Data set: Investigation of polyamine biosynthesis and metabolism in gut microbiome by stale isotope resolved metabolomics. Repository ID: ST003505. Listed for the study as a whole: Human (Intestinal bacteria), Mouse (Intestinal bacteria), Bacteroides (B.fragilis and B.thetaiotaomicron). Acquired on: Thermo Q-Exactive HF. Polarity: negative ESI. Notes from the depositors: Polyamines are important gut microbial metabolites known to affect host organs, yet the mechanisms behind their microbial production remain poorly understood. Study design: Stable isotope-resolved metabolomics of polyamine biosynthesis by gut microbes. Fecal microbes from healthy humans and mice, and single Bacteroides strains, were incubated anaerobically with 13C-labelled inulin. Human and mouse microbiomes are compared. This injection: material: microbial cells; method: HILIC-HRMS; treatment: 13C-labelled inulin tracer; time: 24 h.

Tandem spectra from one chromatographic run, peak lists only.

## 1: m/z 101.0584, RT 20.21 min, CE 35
(56.994 : 100), (60.991 : 40), (101.058 : 11)

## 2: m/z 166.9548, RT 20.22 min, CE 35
(68.994 : 100)

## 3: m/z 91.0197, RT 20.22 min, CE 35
(74.989 : 100), (91.020 : 31), (75.960 : 6), (59.965 : 4), (75.988 : 4)

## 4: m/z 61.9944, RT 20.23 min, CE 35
(60.991 : 100), (61.986 : 19), (61.994 : 3)

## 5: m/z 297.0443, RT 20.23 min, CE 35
(149.007 : 100), (297.045 : 76), (264.982 : 46), (281.014 : 24), (282.992 : 10), (265.983 : 8), (206.948 : 6), (188.936 : 6)
(150.007 : 6), (223.025 : 6)

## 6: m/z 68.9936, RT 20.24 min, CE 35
(68.994 : 100)

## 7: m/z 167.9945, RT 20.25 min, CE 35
(68.994 : 100), (69.997 : 3)

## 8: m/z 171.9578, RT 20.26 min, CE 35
(65.994 : 100), (127.074 : 66), (154.945 : 24), (60.069 : 12), (85.884 : 11)

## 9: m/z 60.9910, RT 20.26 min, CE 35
(60.991 : 100)

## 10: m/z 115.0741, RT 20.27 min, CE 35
(115.074 : 100), (83.012 : 21), (71.012 : 17), (59.983 : 12), (56.994 : 5), (59.012 : 1), (84.015 : 1), (71.048 : 1)
(89.912 : 1), (69.033 : 1)

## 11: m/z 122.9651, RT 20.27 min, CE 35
(56.994 : 100), (59.983 : 21), (122.965 : 6)

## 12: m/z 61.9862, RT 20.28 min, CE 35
(60.991 : 100), (61.986 : 23), (61.995 : 3)
